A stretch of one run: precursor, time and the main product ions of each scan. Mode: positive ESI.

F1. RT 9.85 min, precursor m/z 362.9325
361.2679 (39), 361.2153 (37), 361.1902 (25), 361.1524 (47), 360.0457 (29), 358.1386 (31), 345.1633 (28), 303.2003 (42), 289.1738 (47), 275.2781 (24), 256.2640 (28), 254.2588 (22), 238.8669 (28), 233.1318 (42), 228.9447 (38), 226.9525 (100), 222.1168 (31), 209.7607 (46), 207.0645 (36), 160.1183 (31), 159.9673 (43), 158.9859 (36), 158.9633 (90), 135.0991 (27), 134.0355 (33), 95.0845 (46)

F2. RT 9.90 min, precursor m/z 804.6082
804.6030 (85), 802.6251 (89), 802.5824 (39), 791.5349 (24), 790.5367 (24), 745.5007 (16), 742.4954 (16), 741.4959 (55), 740.6049 (16), 740.5431 (19), 736.4886 (23), 735.5018 (28), 667.4376 (24), 648.5355 (15), 590.5497 (16), 411.2764 (19), 385.3509 (15), 367.3196 (30), 367.2416 (17), 307.2910 (16), 275.2722 (18), 236.1333 (16), 226.9512 (17), 184.0722 (100), 164.0070 (28), 151.1547 (19), 135.1156 (15), 125.0011 (15)

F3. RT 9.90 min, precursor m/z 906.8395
903.6049 (22), 838.5240 (16), 818.6463 (16), 776.5660 (16), 775.5298 (14), 774.5684 (14), 771.5052 (15), 767.5247 (14), 742.5710 (14), 721.6425 (15), 707.4736 (15), 636.4461 (20), 634.9080 (17), 634.8615 (16), 630.5889 (16), 602.5143 (16), 566.8981 (34), 562.2966 (15), 555.3568 (15), 498.9108 (54), 430.9120 (100), 362.9278 (47), 349.1331 (15), 328.1702 (16), 243.9385 (17), 226.9531 (25), 158.9624 (30), 98.9695 (24)

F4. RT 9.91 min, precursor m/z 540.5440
538.7820 (13), 538.5541 (12), 510.5925 (13), 506.5255 (9), 470.3192 (11), 454.4010 (10), 447.4076 (15), 409.2677 (10), 386.3864 (11), 341.3504 (9), 312.3025 (16), 311.2956 (42), 308.2367 (10), 304.2549 (9), 302.3152 (10), 285.2999 (22), 284.2971 (24), 283.2657 (20), 268.9109 (10), 261.1721 (10), 257.2675 (21), 256.2621 (100), 255.9877 (11), 230.2413 (10), 197.1356 (11), 158.9706 (12), 151.0325 (10), 142.9383 (13)

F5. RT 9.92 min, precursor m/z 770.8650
768.5910 (27), 767.5800 (19), 711.5266 (16), 706.5377 (16), 628.5403 (19), 627.5378 (27), 612.5715 (18), 577.3375 (17), 487.3139 (17), 430.9107 (68), 427.1826 (16), 406.3008 (19), 405.3026 (61), 392.2928 (15), 362.9212 (100), 361.2706 (18), 349.2734 (16), 331.2690 (17), 294.9717 (16), 294.9362 (30), 287.2773 (15), 269.8968 (16), 251.1263 (16), 226.9831 (16), 226.9502 (96), 220.8032 (16), 184.0708 (76), 158.9641 (25)

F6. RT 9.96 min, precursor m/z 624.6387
622.5847 (30), 622.4186 (29), 621.4132 (56), 533.4027 (27), 372.1401 (23), 366.8984 (30), 364.2668 (24), 361.3005 (33), 358.3614 (35), 342.3871 (24), 341.3528 (25), 340.3589 (60), 339.8781 (24), 322.2018 (34), 313.2994 (26), 313.2607 (23), 312.3232 (26), 312.2911 (29), 311.9911 (25), 311.2932 (100), 310.2861 (28), 286.2224 (26), 241.2031 (26), 219.2335 (26), 216.9231 (25), 211.1663 (23), 159.0783 (28), 158.9629 (30)

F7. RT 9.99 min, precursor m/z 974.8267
910.5780 (26), 905.6632 (26), 884.6868 (23), 702.8595 (41), 669.1743 (24), 658.5153 (23), 634.8651 (61), 590.5342 (26), 568.8752 (24), 567.8841 (25), 566.8832 (70), 565.2897 (26), 542.3926 (24), 499.8938 (25), 498.9006 (72), 446.8936 (26), 430.9102 (58), 409.1688 (32), 405.1474 (26), 403.2041 (22), 362.9592 (29), 324.7269 (31), 318.7441 (30), 297.3037 (26), 294.9603 (25), 239.1868 (22), 226.9502 (100), 177.9602 (34)

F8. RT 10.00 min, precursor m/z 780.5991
778.6425 (28), 762.7917 (23), 733.5082 (26), 717.5435 (22), 652.8010 (23), 646.4086 (24), 606.8025 (23), 572.8860 (27), 510.2769 (23), 489.4447 (26), 442.9039 (31), 405.3036 (23), 393.2932 (23), 392.2841 (31), 391.3098 (38), 390.3134 (38), 389.3004 (100), 336.9250 (27), 328.3641 (26), 325.2683 (23), 313.7076 (32), 298.1205 (31), 289.1469 (25), 268.2649 (23), 268.1704 (26), 241.8305 (27), 191.1741 (26), 184.0725 (63)

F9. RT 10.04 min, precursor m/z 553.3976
551.6511 (33), 551.3951 (41), 551.3313 (52), 550.6221 (51), 550.5474 (33), 524.0629 (37), 497.3613 (32), 433.9581 (38), 339.1701 (27), 316.2171 (34), 314.1833 (41), 313.1782 (100), 312.3124 (31), 311.2962 (75), 295.1537 (34), 294.3567 (34), 294.3249 (49), 283.2634 (70), 270.2589 (27), 267.1875 (30), 232.1186 (31), 226.9521 (62), 216.9391 (31), 208.0732 (32), 198.0772 (27), 181.0887 (30), 162.9393 (34), 158.9691 (27)

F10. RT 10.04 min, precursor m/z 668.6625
666.5986 (49), 666.5501 (56), 665.5258 (64), 612.4791 (52), 603.5239 (63), 577.4458 (57), 557.4713 (63), 540.2034 (54), 518.4979 (67), 500.4667 (100), 477.3142 (52), 465.8641 (51), 451.2979 (47), 448.1092 (48), 445.1668 (47), 441.2601 (53), 430.9072 (53), 426.7992 (58), 421.2578 (47), 421.0905 (57), 362.9917 (60), 351.2240 (57), 294.9403 (51), 279.1061 (49), 252.2047 (53), 226.9555 (95), 207.9613 (47), 161.1316 (49)

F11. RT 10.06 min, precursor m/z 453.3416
451.2454 (23), 443.2679 (24), 393.3048 (15), 383.1705 (17), 367.3170 (23), 363.2040 (15), 343.1709 (21), 315.1499 (24), 282.3085 (6), 282.1682 (6), 252.1258 (17), 240.2769 (14), 230.9232 (21), 229.8455 (28), 210.0864 (16), 203.0998 (28), 203.0374 (11), 191.1740 (22), 190.2291 (16), 189.2018 (9), 188.0367 (22), 187.0345 (100), 158.9702 (26), 155.0673 (21), 133.1183 (17), 123.0759 (18)

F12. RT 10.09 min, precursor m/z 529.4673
527.3740 (23), 526.3559 (32), 512.9581 (27), 487.4313 (24), 482.3770 (26), 481.3249 (34), 467.3465 (25), 465.2334 (23), 461.3249 (29), 459.3150 (39), 434.9159 (33), 425.2640 (33), 394.3311 (23), 389.3311 (23), 334.8617 (25), 331.2501 (27), 297.2659 (29), 283.2645 (29), 242.2727 (26), 235.1342 (24), 226.9493 (100), 163.1425 (27), 158.9682 (34), 140.1447 (34), 134.9975 (31), 127.1089 (24), 123.0450 (27), 119.0863 (29)

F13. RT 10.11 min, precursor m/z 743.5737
741.5767 (91), 741.4861 (62), 738.2900 (54), 683.5032 (71), 619.4011 (40), 583.4467 (40), 542.2639 (41), 531.6039 (43), 413.3923 (45), 366.3121 (49), 365.3083 (91), 364.6804 (43), 362.9213 (60), 341.2033 (52), 306.1412 (50), 283.2591 (52), 252.1295 (62), 226.9485 (79), 185.0829 (49), 184.0721 (100), 182.0003 (39), 171.0976 (46), 167.1043 (45), 164.0052 (40), 163.0732 (55), 151.1180 (51), 133.1232 (48), 86.9169 (63)

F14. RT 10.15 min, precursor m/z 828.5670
828.5557 (100), 826.6008 (17), 825.8447 (17), 770.4791 (20), 769.4811 (55), 759.4888 (20), 647.4982 (16), 646.4914 (20), 645.4849 (24), 570.8567 (17), 560.4593 (15), 513.2480 (17), 512.5273 (18), 490.8816 (16), 489.9522 (15), 403.3211 (17), 362.9324 (25), 352.8996 (18), 325.0540 (17), 320.2310 (16), 307.2983 (15), 295.9515 (19), 278.1742 (18), 228.9847 (21), 226.9550 (29), 225.0708 (17), 179.1062 (15), 131.0888 (17)

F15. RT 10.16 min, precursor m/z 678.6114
676.9627 (30), 676.4089 (37), 675.9695 (35), 675.4193 (31), 640.4716 (100), 605.1738 (33), 600.4705 (30), 544.5038 (31), 542.4911 (67), 542.3987 (29), 538.5147 (55), 524.4882 (30), 520.5007 (31), 459.0436 (36), 406.9481 (33), 380.9170 (30), 352.2660 (42), 337.0319 (41), 320.2204 (30), 226.9476 (33), 179.0662 (33), 179.0263 (35), 158.9653 (35), 144.0177 (40), 141.0306 (34), 130.1568 (33), 127.1496 (31), 115.0881 (33)

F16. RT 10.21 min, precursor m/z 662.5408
660.6407 (34), 660.5961 (25), 660.5319 (23), 660.4366 (20), 659.3586 (20), 650.8723 (21), 601.4860 (23), 584.4702 (21), 521.5066 (51), 520.5122 (66), 518.5690 (20), 503.4981 (23), 502.4918 (100), 388.2611 (20), 387.7478 (24), 380.3486 (22), 378.2697 (22), 321.8699 (20), 280.3242 (20), 280.2591 (36), 280.2010 (20), 267.1718 (21), 264.2664 (42), 256.9655 (20), 249.1757 (25), 226.9563 (35), 196.1342 (20), 195.7639 (25)

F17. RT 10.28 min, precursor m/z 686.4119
683.5014 (7), 683.4537 (6), 649.4213 (5), 641.4667 (8), 640.4610 (6), 621.4164 (5), 620.4099 (14), 619.4169 (21), 618.4116 (100), 618.1288 (5), 555.4966 (5), 549.4705 (5), 546.3838 (5), 544.5114 (5), 543.4986 (7), 542.4895 (9), 540.8699 (5), 536.5306 (5), 532.5039 (11), 520.4998 (5), 425.1741 (5), 257.2140 (7), 226.9496 (5), 203.1425 (5), 158.9628 (6), 157.0951 (5), 135.1224 (5), 120.0847 (8)

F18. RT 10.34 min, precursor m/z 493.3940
491.3883 (38), 491.3358 (50), 490.9082 (34), 489.8336 (25), 477.1900 (32), 447.2146 (20), 437.1228 (38), 436.2458 (47), 427.3188 (40), 423.2253 (46), 403.3212 (25), 396.1515 (24), 382.2584 (44), 382.2265 (12), 381.8610 (16), 381.2538 (100), 377.2190 (23), 375.4210 (20), 332.8967 (30), 269.1386 (56), 243.0853 (40), 240.9164 (34), 236.2987 (50), 227.1315 (37), 226.9517 (33), 158.9633 (32), 141.0517 (46), 92.8676 (6)

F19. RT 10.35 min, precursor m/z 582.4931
579.4061 (35), 561.5005 (37), 526.4398 (34), 515.2327 (37), 511.4024 (36), 471.3123 (37), 454.1520 (43), 383.2888 (40), 350.8750 (36), 341.3030 (38), 329.3210 (39), 312.3010 (46), 311.2194 (37), 283.2622 (100), 272.2680 (39), 263.1691 (47), 243.9464 (52), 242.9268 (36), 228.1518 (40), 226.9519 (57), 226.0208 (31), 214.1164 (31), 191.1719 (44), 173.1305 (60), 158.9642 (48), 127.1115 (36), 123.0411 (47), 107.9664 (31)

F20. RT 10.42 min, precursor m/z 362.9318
361.4213 (23), 361.2830 (34), 361.2221 (30), 361.1938 (19), 360.2086 (8), 323.1556 (21), 317.2192 (15), 311.9630 (18), 287.1585 (16), 277.1362 (22), 268.3172 (17), 261.7250 (6), 249.1097 (19), 247.0984 (18), 226.9498 (73), 199.8647 (19), 177.0859 (30), 174.1286 (21), 165.0434 (25), 159.9693 (28), 159.0807 (5), 158.9635 (100), 158.8876 (9), 50.0747 (26)

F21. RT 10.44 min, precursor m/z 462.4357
460.3490 (54), 460.3029 (86), 459.3064 (89), 443.2985 (57), 427.3266 (68), 417.3452 (73), 403.3249 (64), 403.2889 (86), 401.2265 (79), 374.2231 (71), 363.2468 (79), 347.1960 (66), 331.1962 (64), 324.1508 (68), 322.1807 (54), 317.2056 (57), 275.1404 (87), 264.1281 (73), 249.1414 (71), 244.9586 (50), 239.0551 (57), 236.1243 (73), 210.1216 (75), 201.1210 (48), 151.0496 (71), 123.0321 (100), 120.9868 (70), 111.0361 (80)

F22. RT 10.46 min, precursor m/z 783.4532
781.7473 (19), 781.5750 (23), 780.7078 (17), 727.6512 (18), 649.4694 (30), 648.4700 (100), 647.4653 (89), 639.5873 (18), 534.8521 (22), 530.8852 (18), 506.8879 (18), 482.3004 (17), 454.3007 (18), 440.9070 (17), 432.2712 (18), 430.9035 (19), 398.8681 (20), 391.3155 (20), 379.9049 (33), 279.2370 (18), 243.9359 (20), 242.9243 (23), 226.9493 (52), 205.1153 (21), 184.0727 (20), 159.9655 (21), 158.9626 (18), 111.1118 (18)

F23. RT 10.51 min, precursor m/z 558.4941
556.3840 (35), 556.3277 (38), 533.2563 (33), 502.4413 (31), 501.4662 (32), 499.3965 (34), 473.3435 (31), 464.6985 (33), 452.2166 (36), 434.4940 (34), 409.2743 (39), 366.9026 (33), 347.2145 (32), 335.2266 (35), 330.9071 (31), 312.3008 (35), 311.2953 (33), 310.3215 (31), 307.1622 (39), 303.1873 (38), 251.1642 (32), 226.9485 (66), 219.2220 (32), 218.9176 (35), 216.9221 (100), 212.1098 (32), 149.1322 (31), 149.0154 (40)

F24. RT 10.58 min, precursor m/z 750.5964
750.5858 (100), 748.5764 (17), 711.5635 (15), 706.3947 (16), 681.4457 (17), 681.3626 (15), 616.5482 (14), 614.5136 (16), 611.4522 (17), 564.5910 (14), 549.7976 (18), 464.9255 (15), 463.3101 (18), 409.2258 (18), 397.2323 (16), 387.2899 (14), 385.9797 (15), 363.2996 (18), 352.9042 (15), 343.2269 (15), 314.2826 (14), 311.9035 (14), 259.1125 (18), 216.9309 (17), 184.0750 (27), 176.9855 (15), 164.0084 (20), 135.1179 (20)

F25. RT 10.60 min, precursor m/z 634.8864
633.2973 (7), 632.6389 (6), 632.5056 (9), 632.4281 (23), 631.3838 (7), 589.4390 (7), 577.4382 (8), 532.9764 (6), 475.2886 (6), 429.2861 (7), 386.2732 (7), 382.3585 (6), 362.9227 (11), 361.9705 (6), 351.2251 (6), 348.7321 (9), 326.1594 (7), 304.1579 (7), 299.9201 (7), 296.7355 (7), 279.2499 (7), 227.9775 (8), 227.2783 (6), 226.9512 (100), 207.1683 (6), 158.9636 (47), 146.9781 (7), 137.9790 (8)

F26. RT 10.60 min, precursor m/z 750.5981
750.5904 (100), 747.5634 (19), 718.6220 (14), 709.5091 (21), 695.4899 (14), 689.5126 (12), 616.5142 (15), 615.5219 (22), 614.5089 (21), 532.3383 (15), 502.4370 (16), 498.8945 (13), 479.2950 (13), 447.3279 (12), 366.8989 (12), 362.9323 (13), 294.9341 (14), 281.1777 (14), 274.2702 (18), 243.1534 (13), 184.0724 (20), 178.0217 (14), 168.0803 (12), 158.9632 (13), 147.9998 (14), 146.0007 (12), 137.1346 (12), 120.9671 (12)

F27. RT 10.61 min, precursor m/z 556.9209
555.3057 (37), 554.8792 (64), 554.3770 (100), 553.8489 (39), 553.4512 (34), 488.3246 (48), 485.3535 (35), 458.3279 (36), 416.0461 (39), 375.1626 (35), 367.8978 (34), 362.7391 (57), 352.8960 (44), 306.1731 (36), 299.1731 (35), 291.2348 (38), 285.2613 (38), 284.3033 (58), 283.2653 (50), 282.0722 (32), 248.1191 (35), 246.2242 (41), 231.1658 (62), 228.2328 (31), 226.9594 (69), 200.9463 (34), 165.0871 (39), 120.0872 (36)

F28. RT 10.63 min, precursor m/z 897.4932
895.6780 (26), 828.5510 (37), 828.4003 (32), 816.7689 (29), 813.1577 (26), 730.3989 (26), 711.2843 (27), 676.4183 (28), 676.3610 (26), 675.3425 (67), 620.2840 (56), 619.2881 (49), 618.4755 (29), 615.5507 (30), 593.4723 (26), 573.1058 (34), 564.2304 (62), 563.2300 (100), 496.3293 (25), 416.1956 (35), 359.2505 (30), 352.9077 (30), 311.1381 (33), 306.3189 (28), 233.8921 (38), 226.9512 (36), 214.7684 (28), 158.9705 (27)

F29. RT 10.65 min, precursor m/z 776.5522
774.5087 (43), 746.1829 (33), 717.4788 (33), 714.4879 (32), 709.5203 (29), 623.5445 (40), 574.4861 (29), 533.3096 (33), 505.1673 (33), 499.9060 (28), 444.9820 (28), 422.9003 (33), 389.2985 (29), 387.2770 (29), 386.2757 (28), 385.2669 (30), 363.9227 (29), 345.1595 (33), 311.0146 (42), 283.0876 (34), 226.9515 (100), 221.1130 (30), 221.0509 (29), 211.0329 (33), 185.0715 (28), 162.0442 (46), 153.0553 (35), 81.0754 (45)

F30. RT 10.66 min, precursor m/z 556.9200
555.3319 (37), 554.8612 (44), 554.5493 (41), 554.3765 (48), 553.8610 (32), 539.5192 (32), 503.8896 (34), 499.4305 (29), 479.9509 (34), 473.4934 (36), 465.3274 (29), 462.3974 (40), 457.3984 (34), 451.3062 (36), 444.8813 (28), 385.9591 (30), 362.9259 (51), 362.1849 (37), 311.2988 (41), 311.1584 (32), 284.8995 (35), 255.2333 (35), 226.9509 (100), 218.9180 (27), 217.9186 (27), 217.8746 (25), 216.9208 (52), 192.2396 (26)

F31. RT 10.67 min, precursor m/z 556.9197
555.2858 (45), 554.8687 (59), 554.5689 (51), 554.5299 (47), 554.4331 (50), 554.3816 (53), 550.4794 (48), 537.7522 (59), 460.3688 (43), 434.9205 (51), 418.9347 (45), 403.3082 (60), 376.9013 (44), 362.9391 (43), 361.0395 (45), 352.8940 (53), 341.1992 (63), 311.2993 (81), 299.1965 (55), 284.9484 (53), 269.2987 (67), 242.2760 (44), 237.1488 (55), 235.1469 (44), 226.9507 (100), 216.9249 (60), 188.0302 (44), 118.0469 (56)

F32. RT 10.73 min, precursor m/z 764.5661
723.5211 (22), 708.5200 (26), 701.4778 (21), 694.4946 (22), 646.5754 (23), 629.5495 (21), 627.5367 (21), 624.8768 (22), 624.5437 (24), 612.5778 (24), 508.2794 (23), 484.9359 (28), 454.1928 (23), 387.2897 (40), 362.9239 (37), 290.1928 (25), 284.9951 (23), 274.2562 (26), 226.9498 (100), 201.0331 (21), 184.0698 (25), 164.0046 (23), 163.1474 (21), 158.9627 (57), 148.0018 (23), 133.1160 (26), 120.9646 (23), 95.0884 (23)

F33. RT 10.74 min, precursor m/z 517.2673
517.2609 (100), 515.4452 (9), 513.3102 (10), 502.2394 (26), 488.2227 (13), 473.1910 (9), 443.3273 (12), 437.7333 (10), 413.3479 (9), 378.3780 (11), 343.4073 (9), 338.8448 (11), 328.8080 (10), 307.1548 (11), 293.1587 (9), 268.8486 (9), 243.9352 (10), 229.2311 (8), 226.9465 (9), 221.1282 (12), 219.1010 (13), 188.9806 (10), 176.9748 (11), 175.9523 (9), 174.9433 (9), 158.9633 (10), 158.9378 (14), 135.0023 (11)

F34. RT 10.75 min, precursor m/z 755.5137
755.5079 (10), 752.5853 (9), 699.4704 (7), 641.4430 (8), 632.4228 (7), 621.5416 (13), 620.5320 (25), 619.6284 (7), 619.5269 (100), 604.5906 (7), 589.5443 (7), 554.3678 (8), 510.2954 (7), 447.8995 (7), 434.9041 (7), 393.1911 (7), 365.3011 (11), 362.9377 (7), 322.1839 (10), 308.3062 (7), 273.2627 (11), 256.2676 (9), 226.9538 (23), 184.0712 (13), 158.9611 (14), 157.8415 (7), 123.0937 (8), 81.9680 (10)

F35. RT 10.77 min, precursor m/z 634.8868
616.9481 (5), 583.2880 (4), 569.3884 (5), 430.9150 (7), 407.1522 (5), 382.2958 (5), 362.9240 (14), 358.3653 (5), 338.9182 (6), 338.3387 (5), 328.2241 (5), 311.2943 (9), 309.2850 (4), 299.2243 (4), 294.9415 (9), 291.1564 (4), 251.2239 (5), 247.2455 (5), 230.0360 (5), 226.9508 (100), 207.2110 (4), 193.0821 (5), 181.0275 (5), 158.9645 (23), 131.0931 (4), 123.0364 (5), 120.0674 (5), 112.0843 (6)

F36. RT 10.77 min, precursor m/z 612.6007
610.5815 (100), 609.6003 (23), 609.4919 (29), 594.5897 (36), 569.3820 (28), 480.1918 (23), 457.2522 (22), 381.3592 (25), 346.1921 (24), 343.3263 (29), 341.2950 (22), 341.1554 (24), 328.2961 (25), 326.3027 (24), 325.3297 (29), 312.3210 (22), 285.2967 (50), 285.2682 (24), 284.3015 (20), 284.2683 (30), 283.2632 (93), 265.1341 (27), 262.2531 (25), 255.2244 (20), 226.9522 (44), 165.1278 (28), 165.0332 (21), 158.9666 (27)

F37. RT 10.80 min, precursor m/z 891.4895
889.6179 (8), 889.5632 (6), 829.5225 (7), 824.7575 (7), 819.6361 (6), 815.6664 (6), 685.8657 (6), 620.5050 (7), 614.2879 (9), 587.4888 (7), 560.7078 (8), 542.1199 (6), 362.9355 (6), 352.8965 (6), 323.2522 (6), 306.2318 (7), 296.2521 (6), 295.9544 (6), 294.9595 (8), 294.9350 (23), 276.9311 (7), 247.1735 (11), 227.9568 (15), 226.9503 (100), 223.1321 (7), 215.8277 (7), 158.9642 (11), 97.1026 (7)

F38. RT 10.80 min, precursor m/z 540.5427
526.1375 (32), 479.2506 (32), 473.3862 (29), 456.0604 (37), 433.2713 (27), 431.2244 (34), 370.8137 (25), 368.8133 (28), 365.2315 (25), 353.8087 (32), 349.1997 (28), 311.2852 (80), 302.2975 (25), 291.1529 (27), 286.2863 (30), 284.2894 (50), 284.2573 (36), 283.3091 (38), 283.2671 (68), 278.1471 (30), 275.2753 (29), 270.9824 (32), 257.2683 (54), 256.2632 (100), 244.8867 (30), 226.9491 (25), 163.1464 (29), 134.9999 (29)

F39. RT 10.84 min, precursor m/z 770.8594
767.6948 (12), 686.6115 (11), 624.8386 (12), 619.5167 (19), 498.9040 (23), 493.3168 (11), 449.2818 (10), 443.1142 (11), 431.9439 (14), 430.9107 (34), 416.3786 (13), 379.2726 (11), 378.2701 (10), 373.2656 (15), 363.9332 (10), 363.3149 (10), 362.9738 (13), 362.9243 (97), 347.1849 (10), 335.2120 (12), 305.2514 (11), 294.9376 (11), 289.2422 (11), 261.0822 (11), 227.9554 (11), 226.9528 (100), 207.0079 (12), 185.0749 (10)

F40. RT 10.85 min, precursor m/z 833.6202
833.6161 (27), 831.6951 (35), 831.5331 (25), 830.6462 (22), 829.6032 (19), 769.5761 (19), 764.5523 (19), 691.6082 (20), 634.8738 (21), 620.5339 (26), 570.8516 (20), 566.9047 (18), 510.2825 (18), 501.2471 (19), 499.8943 (18), 498.8949 (22), 477.3764 (22), 430.9168 (100), 362.9248 (64), 337.8245 (25), 294.9514 (32), 287.9077 (25), 237.1431 (22), 235.1304 (42), 226.9493 (40), 216.9134 (27), 186.1181 (27), 184.0718 (19)

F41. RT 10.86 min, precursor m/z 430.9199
429.2819 (11), 388.0891 (13), 376.2497 (24), 375.2434 (11), 375.2165 (19), 374.3501 (24), 373.2657 (24), 345.2198 (20), 312.2973 (22), 304.3417 (22), 298.3410 (15), 285.0966 (16), 277.1764 (23), 271.1432 (22), 237.1431 (21), 226.9477 (42), 221.1196 (21), 211.0914 (27), 165.0922 (22), 158.9639 (100), 158.8277 (9), 157.9041 (14), 130.1658 (17), 120.0283 (30), 115.0710 (20), 55.9801 (19)

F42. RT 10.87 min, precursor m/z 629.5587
629.5602 (86), 627.9200 (51), 627.6048 (64), 627.5394 (96), 626.5333 (90), 626.4456 (60), 611.6002 (70), 560.4999 (65), 558.3515 (56), 464.4156 (47), 420.8755 (58), 418.4633 (49), 405.3246 (52), 386.1871 (49), 326.2778 (49), 306.1800 (49), 305.1333 (57), 293.1727 (59), 284.2711 (60), 283.2673 (60), 279.1867 (67), 265.0987 (47), 263.1270 (48), 255.2342 (51), 247.2051 (64), 226.9540 (100), 218.9217 (49), 122.0985 (69)

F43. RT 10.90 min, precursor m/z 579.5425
577.3387 (22), 576.8793 (29), 517.2572 (26), 515.3681 (24), 376.0416 (24), 366.9029 (27), 358.3658 (21), 312.3244 (34), 311.2977 (100), 305.1648 (23), 298.3085 (44), 298.1180 (27), 297.2771 (27), 283.2635 (46), 277.2892 (22), 276.1741 (29), 268.2625 (24), 267.1365 (22), 226.9510 (26), 219.1485 (21), 193.1183 (21), 180.8192 (24), 163.1481 (21), 158.9630 (21), 123.1160 (21), 109.0998 (23), 95.0810 (29), 91.0519 (25)

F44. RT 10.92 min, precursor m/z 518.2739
516.4982 (60), 516.3429 (65), 515.4459 (73), 515.3898 (72), 489.2268 (68), 488.2160 (93), 473.4310 (88), 457.4094 (58), 434.3830 (70), 399.9137 (58), 389.2347 (67), 374.3123 (78), 347.2486 (63), 335.1727 (60), 313.1913 (70), 312.1081 (62), 307.2151 (73), 280.2650 (75), 265.2709 (72), 264.2741 (63), 263.1694 (60), 261.1406 (63), 235.1355 (85), 226.9542 (78), 161.1324 (73), 158.9684 (65), 139.1077 (100), 137.1325 (58)

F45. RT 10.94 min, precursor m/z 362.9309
361.2760 (28), 361.2380 (38), 335.1731 (14), 319.2218 (14), 307.2259 (13), 307.1667 (14), 305.2211 (18), 305.1760 (14), 300.2965 (11), 281.1651 (11), 273.1850 (13), 265.1870 (15), 256.2910 (15), 249.1000 (13), 239.1604 (12), 234.1852 (17), 233.1120 (14), 228.9642 (13), 227.0181 (11), 226.9706 (19), 226.9494 (38), 205.1242 (12), 203.1378 (12), 163.1028 (12), 158.9926 (20), 158.9652 (100), 94.0850 (14), 90.9799 (23)

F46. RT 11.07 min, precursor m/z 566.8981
564.4963 (8), 563.2443 (3), 534.5540 (3), 480.5183 (3), 475.4698 (3), 413.9059 (4), 362.9291 (4), 330.3302 (5), 312.3318 (6), 312.2950 (3), 311.2936 (7), 309.2882 (4), 284.2955 (9), 283.2610 (7), 257.0800 (4), 233.7308 (3), 229.0564 (3), 228.9541 (3), 227.9496 (4), 226.9496 (100), 209.9195 (3), 187.0442 (3), 186.7831 (4), 185.7814 (3), 158.9613 (14), 136.1044 (3), 135.0577 (4), 121.1004 (4)

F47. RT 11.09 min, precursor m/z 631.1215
629.5674 (5), 629.5150 (8), 628.6168 (9), 627.5152 (9), 596.5139 (7), 565.4971 (6), 554.7048 (5), 541.4808 (5), 432.3484 (5), 422.8479 (5), 362.9311 (10), 337.2429 (7), 328.9016 (5), 311.2923 (11), 303.1833 (5), 290.8203 (5), 288.9273 (7), 283.2587 (5), 241.1659 (5), 227.2868 (5), 226.9507 (100), 225.1420 (5), 187.2265 (5), 158.9674 (27), 139.9341 (6), 135.1201 (6), 128.1358 (6), 123.1158 (5)

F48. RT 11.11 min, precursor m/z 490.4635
490.4595 (100), 488.4027 (20), 488.2496 (23), 487.4105 (19), 487.3578 (15), 487.2920 (19), 456.7535 (29), 446.9786 (20), 431.3158 (31), 426.2459 (15), 416.3543 (26), 332.7513 (14), 314.2651 (30), 301.2165 (25), 298.9150 (22), 295.1101 (33), 238.1211 (24), 230.9239 (34), 226.9515 (47), 219.0394 (20), 216.9222 (44), 181.0410 (23), 164.1097 (23), 163.0667 (17), 158.9643 (28), 153.0508 (30), 139.1074 (20), 95.0266 (22)

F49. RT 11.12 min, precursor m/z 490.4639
488.4073 (23), 487.3800 (24), 419.2490 (40), 401.1828 (18), 385.2224 (35), 377.2535 (31), 373.1658 (38), 365.8672 (25), 365.1333 (39), 357.1393 (17), 356.6771 (27), 355.0187 (49), 353.1923 (53), 335.1466 (48), 331.2112 (33), 320.9040 (44), 307.1483 (22), 298.9151 (29), 261.0373 (32), 226.9815 (24), 226.9542 (43), 218.9218 (31), 193.0740 (32), 178.9943 (48), 163.0693 (36), 158.9616 (100), 92.9155 (34), 90.9730 (40)

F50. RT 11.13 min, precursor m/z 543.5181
541.5405 (30), 541.4999 (41), 541.4062 (25), 540.5687 (29), 540.5216 (40), 510.5838 (27), 475.2278 (27), 411.7609 (24), 403.3209 (28), 362.9474 (39), 312.2889 (28), 311.2944 (28), 300.2495 (56), 285.2975 (28), 284.3080 (24), 283.2550 (26), 276.2798 (26), 272.9673 (31), 261.1337 (32), 258.2970 (28), 256.2631 (100), 227.9504 (25), 216.9164 (24), 200.9519 (24), 162.9398 (23), 158.9617 (55), 141.0873 (28), 68.0724 (31)

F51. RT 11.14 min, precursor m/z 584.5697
582.8845 (7), 527.4346 (6), 517.6188 (6), 515.4174 (7), 491.0797 (7), 490.4584 (6), 485.7917 (6), 451.2570 (7), 428.9522 (6), 385.1676 (10), 333.0017 (8), 313.3025 (17), 312.2971 (36), 311.2928 (100), 311.0332 (9), 299.3109 (6), 284.2677 (23), 283.2611 (62), 283.1153 (6), 251.1547 (6), 243.9378 (8), 242.9394 (7), 227.9534 (6), 226.9499 (20), 158.9673 (7), 128.9478 (7), 120.0109 (7), 55.0185 (8)

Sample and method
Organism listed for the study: Bryozoan and Tunicates
Instrument: maXis
Study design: Extracts of bryozoan and tunicate invertebrates from a reef were profiled by UPLC-MS/MS for molecular networking.
Preparation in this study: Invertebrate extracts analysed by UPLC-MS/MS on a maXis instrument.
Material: invertebrate extract (bryozoan or tunicate)
Method: UPLC-MS/MS, maXis
Study: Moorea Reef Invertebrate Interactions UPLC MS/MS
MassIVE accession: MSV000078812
